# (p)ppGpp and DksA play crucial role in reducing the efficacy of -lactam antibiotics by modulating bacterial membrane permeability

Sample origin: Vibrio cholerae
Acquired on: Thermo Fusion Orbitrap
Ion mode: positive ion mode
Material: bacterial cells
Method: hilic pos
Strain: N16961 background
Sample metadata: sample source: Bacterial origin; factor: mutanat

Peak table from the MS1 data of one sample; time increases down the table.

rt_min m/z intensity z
2.55 216.232 1.9e4 -
2.55 274.081 1.7e4 -
2.55 110.035 1.5e4 -
2.55 704.972 1.2e4 -
2.55 644.864 1.1e4 -
2.55 505.038 1.1e4 -
2.55 215.139 1.1e4 -
2.55 566.936 1.0e4 -
2.55 647.969 9.9e3 -
2.55 333.022 9.9e3 -
2.55 226.048 9.2e3 -
2.55 181.010 8.1e3 -
2.55 99.081 6.6e3 -
2.55 250.130 6.4e3 -
2.55 250.913 6.3e3 -
2.55 118.123 6.0e3 -
2.55 314.217 5.7e3 -
2.58 175.999 7.3e4 -
2.58 295.066 7.0e4 1
2.58 358.963 5.6e4 -
2.58 140.002 4.2e4 -
2.58 331.125 3.6e4 1
2.58 437.998 3.3e4 -
2.58 184.064 3.0e4 -
2.58 119.035 2.0e4 -
2.58 324.864 1.9e4 -
2.58 601.035 1.6e4 -
2.58 702.975 1.0e4 -
2.58 660.991 9.9e3 -
2.58 360.961 9.8e3 -
2.58 649.967 9.4e3 -
2.58 312.037 8.7e3 -
2.58 528.691 8.7e3 -
2.58 137.142 8.4e3 -
2.58 407.037 7.6e3 -
2.58 568.934 7.4e3 -
2.58 136.038 7.2e3 -
2.58 538.060 6.5e3 -
2.58 365.063 6.4e3 -
2.58 177.997 5.5e3 -
2.58 633.993 5.1e3 -
2.61 442.931 3.6e4 -
2.61 674.967 3.0e4 1
2.61 137.026 2.9e4 -
2.61 398.797 2.7e4 -
2.61 166.951 2.6e4 -
2.61 642.866 2.4e4 -
2.61 592.794 1.6e4 -
2.61 227.103 1.6e4 -
2.61 136.952 1.5e4 -
2.61 384.820 1.5e4 -
2.61 608.768 1.3e4 -
2.61 590.797 1.3e4 -
2.61 514.986 1.1e4 -
2.61 174.973 9.7e3 -
2.61 606.771 8.4e3 -
2.61 445.120 7.9e3 -
2.61 342.264 7.8e3 -
2.61 610.765 7.7e3 -
2.61 455.166 7.6e3 -
2.61 603.032 7.6e3 -
2.61 137.145 7.2e3 -
2.61 235.014 7.2e3 -
2.61 293.175 7.1e3 -
2.61 499.338 6.9e3 -
2.61 289.237 6.8e3 -
2.61 174.866 5.3e3 -
2.64 272.186 4.8e4 -
2.64 340.991 4.7e4 -
2.64 222.020 2.2e4 -
2.64 640.869 1.9e4 -
2.64 137.140 1.8e4 -
2.64 439.995 1.8e4 -
2.64 394.921 1.7e4 -
2.64 658.993 1.4e4 -
2.64 327.107 1.3e4 -
2.64 532.685 8.8e3 -
2.64 537.166 8.5e3 -
2.64 678.963 8.4e3 -
2.64 137.133 7.0e3 -
2.64 490.854 6.9e3 -
2.64 154.072 6.1e3 -
2.64 499.012 6.0e3 -
2.64 134.064 6.0e3 -
2.64 689.167 5.6e3 -
2.64 618.444 5.5e3 -
2.67 244.264 6.2e4 -
2.67 181.028 4.3e4 -
2.67 137.066 3.1e4 -
2.67 432.895 3.0e4 -
2.67 290.284 2.5e4 -
2.67 137.031 2.2e4 -
2.67 136.621 2.1e4 -
2.67 137.473 2.1e4 -
2.67 357.969 1.5e4 -
2.67 580.760 1.5e4 -
2.67 530.688 1.1e4 -
2.67 411.114 1.0e4 -
2.67 626.893 8.1e3 -
2.67 448.254 7.1e3 -
2.67 294.050 6.8e3 -
2.67 310.223 6.6e3 -
2.67 160.025 5.9e3 -
2.70 332.218 5.2e4 -
2.70 312.326 4.6e4 -
2.70 427.088 3.9e4 1
2.70 430.898 3.7e4 -
2.70 320.989 2.5e4 -
2.70 364.982 1.9e4 -
2.70 342.989 1.8e4 -
2.70 139.053 1.3e4 -
2.70 114.066 1.3e4 -
2.70 414.924 1.3e4 -
2.70 329.005 1.1e4 -
2.70 412.321 9.7e3 -
2.70 370.174 9.7e3 -
2.70 396.919 9.6e3 -
2.70 293.244 9.2e3 -
2.70 183.107 8.5e3 -
2.70 616.152 7.7e3 -
2.70 452.880 7.6e3 -
2.70 232.118 7.4e3 -
2.70 366.979 7.1e3 -
2.70 75.100 6.5e3 -
2.70 468.272 5.7e3 -
2.70 89.060 5.7e3 -
2.70 514.844 5.6e3 -
2.70 286.890 5.3e3 -
2.73 284.331 3.4e4 -
2.73 403.255 2.8e4 -
2.73 582.758 9.9e3 -
2.73 543.135 8.7e3 -
2.73 378.947 8.3e3 -
2.73 454.877 6.4e3 -
2.73 346.311 5.7e3 -
2.73 323.299 5.5e3 -
2.76 404.143 6.9e4 1
2.76 311.146 5.3e4 -
2.76 326.148 2.8e4 -
2.76 267.134 1.2e4 -
2.76 504.830 1.0e4 -
2.76 306.264 8.5e3 -
2.76 251.205 8.2e3 -
2.76 169.037 5.6e3 -
2.78 269.101 4.5e4 -
2.78 266.088 1.9e4 -
2.78 434.128 1.3e4 -
2.78 158.012 1.3e4 -
2.78 204.028 1.2e4 -
2.78 297.240 8.6e3 -
2.78 199.144 7.4e3 -
2.78 402.938 7.2e3 -
2.78 497.598 7.0e3 -
2.78 172.153 6.5e3 -
2.78 349.008 6.4e3 -
2.78 365.707 6.1e3 -
2.78 525.281 5.7e3 -
2.78 200.184 5.1e3 -
2.81 275.075 3.1e4 -
2.81 450.102 2.6e4 -
2.81 412.146 1.9e4 -
2.81 520.190 1.9e4 -
2.81 164.057 1.1e4 -
2.81 284.099 1.0e4 -
2.81 297.217 5.9e3 -
2.81 413.276 5.7e3 -
2.84 543.205 5.1e4 1
2.84 253.093 3.0e4 -
2.84 561.411 1.7e4 -
2.84 137.107 1.4e4 -
2.84 205.047 1.1e4 -
2.84 292.046 8.0e3 -
2.84 184.144 6.3e3 -
2.84 359.983 6.0e3 -
2.84 775.855 5.9e3 -
2.87 409.978 6.0e4 -
2.87 499.885 4.8e4 -
2.87 318.202 3.7e4 -
2.87 483.911 3.7e4 -
2.87 566.150 3.3e4 1
2.87 559.841 2.4e4 -
2.87 144.066 2.3e4 -
2.87 557.843 1.9e4 -
2.87 633.773 1.8e4 -
2.87 210.134 1.7e4 -
2.87 528.194 1.5e4 -
2.87 246.097 1.3e4 -
2.87 707.706 1.2e4 -
2.87 510.930 1.1e4 -
2.87 723.679 1.0e4 -
2.87 335.158 9.5e3 -
2.87 349.197 9.3e3 -
2.87 401.167 8.9e3 -
2.87 487.905 7.9e3 -
2.87 600.836 6.8e3 -
2.87 543.867 6.2e3 -
2.87 783.635 5.9e3 -
2.90 501.882 4.8e4 -
2.90 665.076 4.6e4 -
2.90 168.066 3.5e4 -
